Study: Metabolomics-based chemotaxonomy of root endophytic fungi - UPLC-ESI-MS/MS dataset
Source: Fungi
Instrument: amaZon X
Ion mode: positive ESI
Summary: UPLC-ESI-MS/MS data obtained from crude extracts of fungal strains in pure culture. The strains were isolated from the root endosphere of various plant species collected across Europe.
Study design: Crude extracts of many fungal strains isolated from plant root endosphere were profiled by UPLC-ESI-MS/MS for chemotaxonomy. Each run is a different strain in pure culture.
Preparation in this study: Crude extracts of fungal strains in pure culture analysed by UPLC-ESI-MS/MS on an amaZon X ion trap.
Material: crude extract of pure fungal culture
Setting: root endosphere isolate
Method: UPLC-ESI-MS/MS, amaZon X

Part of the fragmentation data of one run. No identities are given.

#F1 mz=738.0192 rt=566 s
{"msms": [[281.033, 238], [419.090, 283], [449.124, 352], [467.142, 490], [638.251, 207], [656.302, 374], [691.408, 346], [703.436, 309], [707.424, 368], [709.477, 423], [718.477, 231], [719.403, 701], [720.376, 223], [721.430, 1000]]}

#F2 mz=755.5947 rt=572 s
{"msms": [[449.084, 195], [465.093, 123], [483.133, 110], [689.400, 98], [703.445, 1000], [704.506, 326], [707.461, 238], [719.472, 186], [721.506, 248], [735.428, 102], [736.393, 103], [737.411, 810], [737.589, 181], [738.473, 345]]}

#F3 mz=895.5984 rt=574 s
{"msms": [[449.123, 415], [467.127, 575], [737.439, 309], [753.443, 599], [754.436, 333], [755.442, 458], [801.427, 425], [813.492, 840], [814.539, 435], [815.481, 1000], [833.462, 356], [835.420, 496], [875.445, 402], [877.371, 644]]}

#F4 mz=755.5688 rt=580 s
{"msms": [[429.045, 93], [449.062, 141], [465.088, 155], [466.030, 82], [483.119, 122], [672.281, 238], [673.204, 127], [703.485, 165], [707.500, 84], [719.471, 130], [725.375, 81], [736.430, 133], [737.441, 1000], [738.453, 369]]}

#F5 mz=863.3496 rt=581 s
{"msms": [[421.156, 157], [433.159, 292], [439.123, 126], [451.156, 1000], [452.147, 125], [469.162, 923], [493.198, 110], [511.169, 187], [549.143, 161], [687.484, 127], [705.446, 519], [783.503, 109], [803.447, 362], [845.377, 156]]}

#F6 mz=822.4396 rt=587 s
{"msms": [[266.007, 62], [383.971, 153], [384.959, 49], [399.946, 389], [400.981, 103], [545.090, 63], [561.145, 185], [562.101, 50], [631.181, 65], [661.220, 1000], [662.222, 295], [663.185, 56], [803.495, 57], [804.422, 43]]}

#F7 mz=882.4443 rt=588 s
{"msms": [[782.351, 1000], [783.330, 480], [798.360, 50], [800.330, 190], [800.592, 51], [801.368, 93], [802.421, 36], [805.443, 32], [806.264, 46], [821.415, 30], [862.360, 77], [863.399, 201], [864.039, 52], [864.395, 110]]}

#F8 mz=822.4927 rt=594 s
{"msms": [[399.942, 258], [659.194, 300], [661.242, 1000], [662.238, 382], [663.283, 260], [682.263, 172], [724.403, 194], [740.394, 287], [741.402, 355], [786.550, 154], [802.469, 277], [803.439, 434], [804.400, 463], [805.587, 212]]}

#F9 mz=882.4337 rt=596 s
{"msms": [[740.447, 94], [782.324, 540], [783.310, 166], [800.342, 1000], [801.184, 220], [801.469, 279], [803.406, 106], [820.297, 191], [821.497, 169], [862.352, 126], [863.039, 104], [863.397, 99], [864.160, 109], [864.535, 97]]}

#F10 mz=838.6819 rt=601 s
{"msms": [[240.047, 733], [241.006, 114], [369.968, 130], [531.125, 387], [677.256, 127], [679.219, 108], [757.478, 135], [808.320, 280], [809.367, 175], [817.315, 172], [818.302, 127], [820.327, 1000], [821.318, 589], [822.329, 128]]}

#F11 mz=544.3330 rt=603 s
{"msms": [[173.036, 33], [175.002, 110], [187.012, 38], [195.054, 29], [199.053, 38], [251.075, 57], [267.037, 31], [269.056, 46], [375.147, 36], [377.117, 1000], [378.157, 222], [393.113, 140], [394.129, 65], [411.143, 178]]}

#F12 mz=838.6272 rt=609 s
{"msms": [[240.036, 335], [428.997, 280], [457.043, 304], [458.009, 110], [487.105, 101], [690.210, 165], [691.296, 98], [706.325, 123], [763.249, 188], [806.350, 1000], [807.287, 516], [808.307, 509], [809.346, 217], [820.378, 195]]}

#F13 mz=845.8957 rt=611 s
{"msms": [[244.049, 82], [259.980, 95], [261.952, 133], [277.962, 51], [539.086, 49], [556.773, 38], [557.112, 72], [558.074, 52], [742.324, 56], [782.317, 141], [783.370, 55], [800.333, 1000], [801.279, 450], [826.518, 63]]}

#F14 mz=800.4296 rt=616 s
{"msms": [[262.059, 212], [275.971, 146], [449.112, 383], [467.205, 175], [509.068, 156], [639.196, 349], [694.260, 316], [721.358, 466], [740.202, 178], [741.307, 232], [780.565, 168], [781.448, 404], [782.286, 1000], [783.325, 658]]}

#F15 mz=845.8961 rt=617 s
{"msms": [[243.983, 100], [262.000, 76], [539.105, 116], [694.268, 367], [695.274, 124], [782.319, 592], [783.414, 227], [784.281, 86], [798.330, 49], [799.373, 48], [800.352, 1000], [801.314, 478], [802.304, 122], [828.405, 62]]}

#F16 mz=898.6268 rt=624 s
{"msms": [[262.061, 101], [555.113, 87], [623.237, 300], [692.273, 116], [782.327, 378], [783.322, 184], [796.298, 223], [797.330, 110], [798.321, 382], [799.335, 230], [814.341, 105], [816.310, 1000], [817.287, 452], [817.558, 90]]}

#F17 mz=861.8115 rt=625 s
{"msms": [[362.031, 246], [479.039, 339], [623.218, 638], [763.595, 229], [782.322, 1000], [783.331, 363], [797.268, 222], [798.337, 773], [799.431, 429], [800.398, 273], [816.299, 774], [817.306, 263], [842.424, 299], [843.337, 515]]}

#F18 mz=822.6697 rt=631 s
{"msms": [[383.965, 474], [384.994, 120], [399.970, 224], [401.958, 61], [545.081, 122], [561.135, 298], [562.103, 83], [645.200, 388], [646.262, 104], [658.381, 76], [661.238, 1000], [662.195, 336], [722.257, 72], [804.419, 90]]}

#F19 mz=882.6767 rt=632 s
{"msms": [[262.012, 96], [521.133, 31], [539.073, 97], [540.130, 34], [782.360, 150], [783.325, 76], [800.315, 1000], [801.257, 369], [862.455, 24], [863.472, 20]]}

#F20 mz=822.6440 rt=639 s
{"msms": [[661.273, 155], [741.451, 165], [742.508, 87], [745.343, 158], [746.274, 71], [785.461, 149], [786.374, 101], [792.352, 1000], [793.294, 502], [794.309, 135], [802.552, 92], [803.426, 594], [804.379, 339], [805.388, 146]]}

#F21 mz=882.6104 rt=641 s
{"msms": [[745.405, 25], [770.414, 29], [782.359, 1000], [783.259, 504], [800.153, 27], [800.404, 28], [803.416, 121], [804.425, 75], [805.438, 21], [863.474, 41]]}

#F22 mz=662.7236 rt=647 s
{"msms": [[218.008, 117], [336.017, 792], [337.008, 192], [354.017, 76], [354.978, 20], [449.047, 293], [450.072, 70], [467.073, 24], [549.187, 1000], [550.146, 235], [551.172, 44]]}

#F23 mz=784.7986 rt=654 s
{"msms": [[233.994, 95], [243.981, 650], [245.024, 79], [261.972, 1000], [262.935, 144], [362.014, 158], [495.160, 44], [523.124, 285], [524.199, 50], [541.097, 193], [542.013, 45], [623.217, 100], [756.288, 77], [757.334, 53]]}

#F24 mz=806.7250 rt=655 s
{"msms": [[265.995, 98], [266.898, 23], [283.988, 51], [383.990, 558], [384.992, 166], [385.996, 25], [401.989, 36], [545.104, 352], [546.097, 95], [563.120, 27], [645.236, 1000], [646.225, 313], [647.294, 49]]}

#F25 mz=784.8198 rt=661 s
{"msms": [[233.979, 114], [244.018, 623], [245.019, 87], [261.990, 1000], [263.033, 164], [362.015, 128], [495.106, 83], [523.105, 239], [524.179, 76], [540.532, 58], [541.062, 229], [623.222, 71], [756.319, 129], [766.333, 47]]}

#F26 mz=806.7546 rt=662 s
{"msms": [[265.982, 66], [284.008, 37], [383.989, 617], [385.009, 186], [385.994, 33], [401.948, 48], [545.086, 255], [546.131, 120], [645.238, 1000], [646.224, 376], [647.221, 59]]}

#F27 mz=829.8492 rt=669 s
{"msms": [[244.032, 160], [245.030, 26], [261.998, 202], [262.993, 25], [362.020, 28], [523.119, 43], [541.061, 132], [542.086, 40], [756.265, 31], [783.779, 41], [784.354, 1000], [785.306, 479], [786.376, 67]]}

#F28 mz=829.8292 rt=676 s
{"msms": [[244.032, 209], [245.068, 32], [262.025, 194], [263.020, 38], [494.967, 29], [523.160, 67], [541.110, 132], [542.111, 55], [750.342, 42], [756.387, 33], [784.345, 1000], [785.304, 419], [786.023, 29], [786.287, 70]]}

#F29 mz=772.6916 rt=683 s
{"msms": [[265.988, 102], [350.059, 323], [351.065, 75], [383.997, 687], [384.975, 188], [402.012, 69], [511.139, 379], [512.136, 85], [545.126, 167], [611.246, 1000], [612.223, 312], [613.279, 46], [645.231, 486], [646.232, 143]]}

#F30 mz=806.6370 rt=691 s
{"msms": [[265.941, 82], [284.009, 49], [384.016, 654], [384.963, 131], [401.983, 56], [545.125, 352], [546.129, 84], [645.235, 1000], [646.201, 295], [647.202, 72], [786.507, 70], [787.410, 35], [788.547, 71], [789.501, 39]]}
